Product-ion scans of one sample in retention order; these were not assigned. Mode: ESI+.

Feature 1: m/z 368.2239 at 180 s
  120.055 : 64
  133.098 : 96
  136.051 : 51
  148.050 : 158
  191.143 : 88
  209.158 : 72
  218.127 : 233
  236.139 : 1000
  237.143 : 208
  366.140 : 215

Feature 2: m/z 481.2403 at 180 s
  137.060 : 1000
  138.064 : 140
  194.071 : 155
  265.090 : 75
  269.097 : 79
  285.112 : 227
  297.111 : 263
  421.167 : 284
  422.174 : 138
  433.167 : 126

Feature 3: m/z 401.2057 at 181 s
  167.070 : 631
  217.086 : 828
  247.094 : 323
  272.150 : 335
  323.127 : 257
  330.106 : 280
  331.118 : 342
  351.121 : 397
  371.149 : 420
  383.149 : 1000

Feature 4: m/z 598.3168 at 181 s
  167.071 : 332
  173.059 : 227
  190.061 : 229
  205.084 : 321
  217.085 : 248
  235.096 : 442
  265.106 : 1000
  266.112 : 223
  401.159 : 408
  402.163 : 192

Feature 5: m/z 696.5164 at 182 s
  133.084 : 261
  177.112 : 207
  221.136 : 110
  309.190 : 117
  353.216 : 149
  600.189 : 143
  679.409 : 1000
  680.417 : 641
  681.414 : 120
  695.016 : 109

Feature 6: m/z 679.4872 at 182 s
  133.085 : 303
  177.111 : 361
  265.161 : 152
  303.063 : 156
  309.188 : 164
  337.106 : 287
  365.136 : 1000
  366.137 : 176
  615.872 : 143
  635.376 : 143

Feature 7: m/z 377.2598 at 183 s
  97.102 : 106
  107.086 : 65
  125.095 : 306
  126.100 : 61
  171.101 : 1000
  172.103 : 150
  189.112 : 724
  190.115 : 101
  287.164 : 54
  375.188 : 73

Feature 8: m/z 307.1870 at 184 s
  107.067 : 329
  141.099 : 342
  189.090 : 316
  193.160 : 342
  218.133 : 342
  221.079 : 367
  222.115 : 367
  283.062 : 329
  289.142 : 430
  305.133 : 1000

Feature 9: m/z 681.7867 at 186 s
  143.116 : 129
  307.147 : 112
  337.104 : 639
  338.104 : 203
  365.135 : 1000
  365.191 : 163
  366.138 : 364
  367.136 : 166
  367.216 : 146
  393.196 : 120

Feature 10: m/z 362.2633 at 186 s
  102.067 : 242
  105.034 : 223
  133.085 : 579
  155.099 : 261
  163.075 : 540
  177.112 : 1000
  199.123 : 436
  221.137 : 407
  243.153 : 286
  265.164 : 189

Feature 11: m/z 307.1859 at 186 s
  107.048 : 774
  111.083 : 871
  148.075 : 806
  160.035 : 839
  162.813 : 839
  204.072 : 871
  227.029 : 806
  240.106 : 903
  267.054 : 839
  268.094 : 1000

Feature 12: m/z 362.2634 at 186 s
  105.033 : 296
  133.086 : 607
  155.099 : 426
  163.076 : 1000
  177.112 : 593
  199.123 : 344
  221.137 : 411
  222.139 : 185
  325.197 : 189
  345.117 : 167

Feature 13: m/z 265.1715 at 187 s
  167.106 : 873
  189.133 : 442
  191.108 : 421
  207.142 : 452
  209.117 : 757
  219.088 : 326
  229.149 : 400
  249.147 : 1000
  250.153 : 337
  263.123 : 400

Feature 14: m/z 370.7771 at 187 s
  133.088 : 124
  166.087 : 148
  177.112 : 174
  185.117 : 138
  188.104 : 312
  254.140 : 148
  319.106 : 121
  362.221 : 1000
  362.721 : 134
  369.211 : 138

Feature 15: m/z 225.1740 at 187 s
  95.084 : 139
  97.064 : 152
  123.080 : 383
  137.094 : 172
  189.089 : 145
  207.033 : 214
  207.139 : 1000
  208.141 : 218
  209.153 : 165
  223.129 : 195

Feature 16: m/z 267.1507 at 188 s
  121.102 : 128
  145.100 : 102
  167.105 : 168
  171.120 : 99
  189.130 : 168
  191.106 : 116
  207.141 : 151
  209.119 : 367
  249.149 : 168
  265.140 : 1000

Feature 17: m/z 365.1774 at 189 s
  139.007 : 360
  157.090 : 427
  185.113 : 680
  193.128 : 360
  204.071 : 347
  232.135 : 333
  244.072 : 400
  248.137 : 1000
  249.139 : 427
  363.178 : 867

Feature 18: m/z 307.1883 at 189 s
  139.047 : 76
  143.107 : 88
  149.105 : 76
  151.073 : 79
  153.086 : 82
  223.163 : 79
  247.094 : 79
  253.182 : 79
  291.134 : 1000
  292.137 : 233

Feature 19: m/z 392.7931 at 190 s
  133.087 : 186
  155.098 : 308
  185.111 : 629
  186.120 : 190
  231.101 : 232
  233.168 : 203
  261.161 : 228
  340.703 : 194
  384.237 : 1000
  391.219 : 232

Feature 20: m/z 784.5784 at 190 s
  297.142 : 631
  309.160 : 1000
  315.163 : 609
  320.169 : 609
  439.165 : 609
  529.167 : 609
  551.228 : 609
  623.316 : 957
  637.393 : 609
  767.466 : 696

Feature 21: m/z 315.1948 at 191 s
  105.033 : 417
  105.069 : 123
  107.049 : 992
  108.053 : 139
  133.065 : 462
  149.060 : 1000
  150.061 : 159
  191.107 : 153
  237.089 : 145
  295.132 : 192

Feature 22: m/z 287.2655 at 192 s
  103.109 : 108
  105.032 : 101
  113.023 : 80
  129.063 : 84
  157.105 : 87
  159.120 : 84
  184.170 : 1000
  185.170 : 160
  249.180 : 98
  285.217 : 87

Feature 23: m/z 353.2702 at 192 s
  118.052 : 178
  142.124 : 199
  162.099 : 171
  183.101 : 178
  197.155 : 185
  248.092 : 171
  271.940 : 185
  283.025 : 178
  351.175 : 1000
  351.212 : 644

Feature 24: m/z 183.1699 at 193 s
  123.007 : 44
  125.060 : 38
  141.965 : 59
  147.053 : 38
  153.054 : 137
  154.058 : 69
  156.137 : 1000
  157.139 : 107
  171.067 : 56
  181.049 : 323

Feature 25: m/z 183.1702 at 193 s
  110.034 : 68
  137.098 : 59
  138.035 : 74
  140.041 : 61
  153.053 : 80
  154.060 : 87
  156.138 : 1000
  157.140 : 87
  165.087 : 82
  181.049 : 450

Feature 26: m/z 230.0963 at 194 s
  105.033 : 345
  149.059 : 1000
  150.063 : 174
  151.065 : 27
  160.991 : 45
  179.001 : 99
  207.056 : 27
  211.096 : 430
  212.100 : 125
  213.098 : 32

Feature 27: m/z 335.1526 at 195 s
  105.035 : 132
  145.015 : 95
  149.057 : 120
  150.062 : 97
  179.002 : 134
  230.069 : 1000
  231.071 : 139
  249.046 : 120
  297.153 : 99
  299.154 : 122

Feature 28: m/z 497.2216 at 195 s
  125.060 : 121
  151.039 : 1000
  152.042 : 144
  153.054 : 142
  169.049 : 265
  185.080 : 223
  295.080 : 176
  297.147 : 195
  313.091 : 314
  314.092 : 68

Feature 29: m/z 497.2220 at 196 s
  125.059 : 167
  151.039 : 1000
  152.042 : 127
  169.047 : 115
  185.080 : 211
  185.110 : 115
  295.081 : 157
  313.093 : 179
  337.103 : 215
  495.277 : 93

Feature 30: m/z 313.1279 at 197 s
  105.034 : 443
  145.975 : 73
  149.059 : 1000
  149.144 : 86
  187.101 : 71
  209.116 : 111
  210.132 : 66
  272.036 : 116
  294.229 : 71
  311.151 : 122

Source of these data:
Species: Homo sapiens
MS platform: maXis
Material: skin swab
Title: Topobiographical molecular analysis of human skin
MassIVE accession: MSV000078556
